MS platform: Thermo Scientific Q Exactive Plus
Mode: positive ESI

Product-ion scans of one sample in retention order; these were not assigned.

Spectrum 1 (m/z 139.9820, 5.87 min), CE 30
mz,intensity
139.9817,100
116.9662,73
126.9222,26
112.8583,23

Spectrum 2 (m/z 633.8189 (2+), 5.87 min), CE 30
mz,intensity
187.1075,100
1080.5341,25
110.0712,17
300.1546,12
187.0709,12
1081.5266,10
159.0764,9
1062.5100,8
371.1907,7
967.4720,6
633.8143,5
892.4474,4
1063.5168,4
896.4307,4
961.4532,4
136.0869,4
288.1551,4
1028.5372,4
664.3013,3
97.4257,3
682.3159,3
141.0659,3
358.0087,3
1047.6901,3
97.5762,3
149.5387,3
188.1106,3
152.9173,2

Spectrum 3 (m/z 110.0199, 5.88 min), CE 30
mz,intensity
55.7638,100
97.4233,92
75.4011,92
79.9554,86
88.6644,73
88.2241,72

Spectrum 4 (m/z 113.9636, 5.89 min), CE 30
mz,intensity
88.2298,100
54.6963,91
51.4555,78

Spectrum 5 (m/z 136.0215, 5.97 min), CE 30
mz,intensity
136.0215,100
69.2793,40
97.4274,19
97.4221,15
72.6495,13
99.7203,13
125.9537,12
87.4098,12
76.2614,12
73.6644,11

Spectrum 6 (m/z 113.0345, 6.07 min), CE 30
mz,intensity
68.6523,100
97.4259,56
53.1434,22
71.3291,19
86.8274,19
58.1973,18

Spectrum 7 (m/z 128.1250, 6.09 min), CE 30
mz,intensity
74.8033,100
70.6323,87
59.0575,84

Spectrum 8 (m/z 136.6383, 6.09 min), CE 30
mz,intensity
72.0811,100
84.0807,47
110.0140,45
91.0544,44
81.0697,44

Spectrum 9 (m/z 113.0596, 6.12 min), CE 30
mz,intensity
99.5792,100
54.3424,96

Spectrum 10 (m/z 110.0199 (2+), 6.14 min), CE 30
mz,intensity
190.0529,100
75.2831,85
118.4197,84
57.1041,81
87.0374,80
106.9353,75

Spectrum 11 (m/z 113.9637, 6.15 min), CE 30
mz,intensity
75.1463,100
66.8140,100
82.1135,97
74.6409,94

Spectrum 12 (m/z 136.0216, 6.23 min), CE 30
mz,intensity
136.0214,100
97.4253,23
97.2303,16
60.1847,15
51.9088,15
57.6014,14

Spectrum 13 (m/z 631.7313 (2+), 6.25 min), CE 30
mz,intensity
631.7326,100
156.0768,50
159.0920,39
130.0860,38
110.0713,35
203.1022,23
175.1074,19
623.2159,19
1060.3480,15
130.0651,13
112.0757,10
518.9088,9
622.7228,9
224.5993,8
229.1539,8
464.1890,7
95.8270,7
285.1180,7
170.2019,7
409.3745,6
102.0237,6

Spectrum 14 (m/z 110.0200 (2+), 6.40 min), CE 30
mz,intensity
68.2786,100
97.4223,81
68.2828,68
163.0062,26
98.6617,26
60.9384,25
204.9832,24
135.3896,24
54.5160,23
65.6057,21

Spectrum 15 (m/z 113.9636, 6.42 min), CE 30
mz,intensity
66.5126,100
62.4752,87
71.6183,86
74.6521,80
56.8853,72
70.8372,70

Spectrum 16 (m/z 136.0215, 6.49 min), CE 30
mz,intensity
136.0217,100
68.3762,92
97.4267,48
120.2685,14
65.4291,13

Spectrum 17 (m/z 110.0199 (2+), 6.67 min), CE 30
mz,intensity
68.2842,100
97.4276,30
97.4213,27
165.9432,20
151.5386,18
53.7797,15
83.4675,15
58.7980,15
101.6180,15
51.3418,14
58.3209,14
62.6888,13

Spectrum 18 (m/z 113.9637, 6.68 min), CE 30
mz,intensity
70.8381,100
109.4086,65

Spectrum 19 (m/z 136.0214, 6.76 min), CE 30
mz,intensity
136.0211,100
68.7544,66
97.4245,48
129.6548,21

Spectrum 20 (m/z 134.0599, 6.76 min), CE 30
mz,intensity
134.0596,100
91.8422,55
70.9713,47
86.3599,44
91.8942,44

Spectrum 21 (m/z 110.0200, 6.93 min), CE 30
mz,intensity
53.5907,100
51.5481,95
56.8112,93
60.5665,87
52.0122,86

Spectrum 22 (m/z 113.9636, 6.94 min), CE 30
mz,intensity
103.0496,100
85.6447,93
57.4566,81

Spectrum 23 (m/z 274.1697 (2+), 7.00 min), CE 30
mz,intensity
89.0597,100
133.0860,40
73.0287,29
80.0546,15
177.1113,12
87.0441,8
144.0717,8
461.8457,7
61.8668,7
60.9918,7
89.4882,6

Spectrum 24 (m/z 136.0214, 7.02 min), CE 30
mz,intensity
136.0214,100
67.8446,18
67.0557,17
87.7506,15
102.1193,14

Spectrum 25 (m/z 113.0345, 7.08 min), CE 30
mz,intensity
70.5439,100
68.2753,94
69.5449,92
97.8960,87

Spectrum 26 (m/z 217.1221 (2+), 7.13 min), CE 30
mz,intensity
85.0284,100
58.9955,60
86.9899,59
312.2166,52
162.1120,50
105.0003,28
81.0700,24
109.0645,18
60.0812,18
270.1694,14
109.1010,13
68.7171,12
97.4237,12
129.0696,11
76.0218,11
313.2186,10
55.0547,10
68.7209,10
69.0701,10
256.1528,9
258.1701,9
244.1540,8
144.1011,8
87.0440,7
91.0538,7
57.0704,7
253.1422,6
250.8387,5

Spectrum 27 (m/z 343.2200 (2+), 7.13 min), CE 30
mz,intensity
87.0440,100
89.0596,68
133.0855,37
85.0285,33
95.0853,30
239.1268,25
86.0962,20
213.1594,14
72.0813,13
60.0812,13
177.1122,12
221.1383,10
185.1640,10
285.1323,9
199.1250,8
131.0697,7
73.0287,7
317.1882,6
326.2263,6
137.0961,6
325.6998,6
88.0472,5
245.1847,5
685.3679,5
175.0961,5
547.3198,5
80.0542,5
259.6006,5

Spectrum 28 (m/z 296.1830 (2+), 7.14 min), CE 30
mz,intensity
89.0596,100
133.0856,45
73.0288,27
68.4417,16
177.1120,16
102.0673,13
80.0546,11
87.0440,9
97.4213,5
97.4279,5
124.0813,5
155.0990,5
107.0700,4
59.0494,4
58.0418,4
221.1383,3
299.0590,3
283.1761,3
103.0386,3
77.7039,3
167.4815,3
58.3270,2
142.8878,2
84.6087,2
67.2549,2
54.1749,2

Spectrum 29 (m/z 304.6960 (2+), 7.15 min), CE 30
mz,intensity
89.0596,100
133.0856,56
177.1120,24
73.0287,16
80.0545,15
102.0673,12
87.0440,9
155.0990,9
181.1047,9
68.8614,8
124.0806,7
199.1255,6
244.0836,6
68.8576,6
283.1754,6
221.1388,5
97.4232,5
84.0444,5
130.0859,5
459.2784,5
180.1020,4
111.1164,4
390.1165,4
58.0419,4
415.2544,4
130.0492,4
164.0707,3
69.0702,3

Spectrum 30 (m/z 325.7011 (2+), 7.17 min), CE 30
mz,intensity
87.0440,100
89.0595,67
133.0857,40
98.9839,25
101.0594,19
59.0496,18
73.0287,15
177.1110,10
131.0697,9
93.0363,8
174.9912,6
95.0489,6
117.0908,5
145.0491,5
151.0962,3
155.0987,3
209.1361,3
151.5797,3
103.0754,3
78.5365,3
315.1013,3
95.2536,3
62.4307,3
164.1045,2
76.2078,2
